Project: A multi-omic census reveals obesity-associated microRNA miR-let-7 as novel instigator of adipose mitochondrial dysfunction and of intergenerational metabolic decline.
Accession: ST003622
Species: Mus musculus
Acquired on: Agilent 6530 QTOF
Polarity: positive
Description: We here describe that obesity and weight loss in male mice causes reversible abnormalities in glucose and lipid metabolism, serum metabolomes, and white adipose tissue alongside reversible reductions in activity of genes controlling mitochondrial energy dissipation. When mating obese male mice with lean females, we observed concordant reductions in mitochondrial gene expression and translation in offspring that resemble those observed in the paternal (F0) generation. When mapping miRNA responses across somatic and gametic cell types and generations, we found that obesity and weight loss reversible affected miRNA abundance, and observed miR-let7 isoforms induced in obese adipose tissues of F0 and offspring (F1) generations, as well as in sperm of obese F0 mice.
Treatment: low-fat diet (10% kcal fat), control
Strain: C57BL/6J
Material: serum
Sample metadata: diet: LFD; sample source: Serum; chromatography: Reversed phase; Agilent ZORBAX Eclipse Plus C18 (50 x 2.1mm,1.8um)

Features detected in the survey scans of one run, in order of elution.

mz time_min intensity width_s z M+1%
998.691 8.73 7.3e2 4 - -
298.346 8.73 6.8e2 3 - -
984.719 8.73 6.7e2 14 - -
485.196 8.74 1.2e3 11 - -
391.284 8.74 1.3e3 6 - -
663.462 8.74 9.2e2 3 - -
408.369 8.74 8.5e2 10 - -
678.479 8.74 8.0e2 10 - -
1013.666 8.74 7.0e2 6 - -
352.338 8.75 8.8e2 3 - -
417.300 8.75 1.7e3 62 - -
405.305 8.76 1.3e3 2 - -
270.979 8.76 8.3e2 23 - -
496.422 8.76 8.0e2 14 - -
367.228 8.76 7.1e2 3 - -
540.450 8.76 6.6e2 11 - -
435.338 8.76 1.1e3 6 - -
766.531 8.76 9.3e2 32 1 45
452.392 8.76 8.6e2 8 - -
906.822 8.76 7.2e2 6 - -
468.419 8.77 2.7e3 5 1 36
422.331 8.77 1.4e3 10 - -
498.902 8.77 1.3e3 7 - -
149.122 8.77 8.0e2 10 - -
276.168 8.77 1.3e3 11 - -
114.070 8.78 1.1e3 2 - -
360.342 8.78 7.4e2 18 - -
304.305 8.78 7.3e2 2 - -
598.627 8.78 7.1e2 14 1 58
326.521 8.78 6.8e2 3 - -
294.178 8.78 9.0e2 8 - -
471.267 8.78 7.5e2 2 - -
943.993 8.79 2.3e3 30 - -
959.969 8.79 8.3e2 12 - -
261.135 8.80 1.3e3 17 - -
997.696 8.80 1.0e3 12 - -
459.275 8.80 7.6e2 4 - -
349.236 8.81 7.6e2 3 - -
391.289 8.81 1.4e3 3 - -
100.184 8.82 7.6e2 28 - -
340.359 8.83 1.9e3 20 - -
273.165 8.83 8.0e2 4 - -
407.205 8.83 7.7e2 8 - -
145.077 8.84 1.8e3 4 - -
422.324 8.84 1.3e3 3 - -
184.986 8.84 7.8e2 10 - -
124.086 8.84 7.6e2 10 - -
941.704 8.84 7.0e2 27 - -
452.517 8.85 1.1e3 2 - -
983.714 8.85 8.6e2 28 - -
195.124 8.85 8.3e2 17 - -
257.306 8.85 7.5e2 4 - -
943.991 8.85 2.2e3 50 1 25
257.303 8.85 9.6e2 13 - -
766.535 8.85 8.3e2 13 - -
498.904 8.86 1.4e3 5 - -
121.172 8.86 8.7e2 2 - -
426.310 8.86 9.8e2 6 - -
452.522 8.86 8.1e2 5 - -
150.025 8.86 7.3e2 4 - -
227.128 8.87 1.4e3 2 - -
135.005 8.87 8.2e2 8 - -
413.317 8.87 7.1e2 7 - -
276.168 8.88 1.2e3 12 - -
145.115 8.88 1.0e3 4 - -
838.845 8.88 7.3e2 6 - -
147.983 8.88 1.7e3 13 - -
227.124 8.88 1.5e3 3 - -
485.196 8.88 1.1e3 4 - -
459.281 8.88 7.4e2 10 - -
566.883 8.89 1.2e3 3 - -
716.552 8.89 8.4e2 2 - -
425.214 8.90 1.4e3 4 - -
352.338 8.90 1.0e3 17 - -
422.323 8.91 1.6e3 2 - -
229.273 8.92 8.8e2 14 - -
678.477 8.92 8.7e2 9 - -
810.556 8.92 7.3e2 6 - -
458.286 8.92 1.3e3 6 - -
672.523 8.92 1.1e3 4 - -
501.166 8.92 1.1e3 23 - -
274.272 8.92 7.2e2 17 - -
158.152 8.93 1.1e3 4 - -
403.233 8.93 9.0e2 6 - -
59.061 8.93 9.5e2 9 - -
100.183 8.93 8.1e2 6 - -
261.131 8.94 1.0e3 5 - -
663.451 8.94 1.3e3 4 - -
406.203 8.95 1.7e3 22 1 39
294.186 8.95 8.0e2 4 - -
498.901 8.96 1.7e3 30 - -
628.499 8.96 1.3e3 3 - -
860.609 8.97 2.1e3 29 - -
217.105 8.97 1.8e3 12 - -
227.126 8.97 1.7e3 17 - -
634.877 8.97 1.3e3 17 - -
838.835 8.97 8.1e2 9 - -
360.338 8.97 6.5e2 6 - -
485.193 8.97 1.7e3 23 1 24
566.890 8.97 1.5e3 41 - -
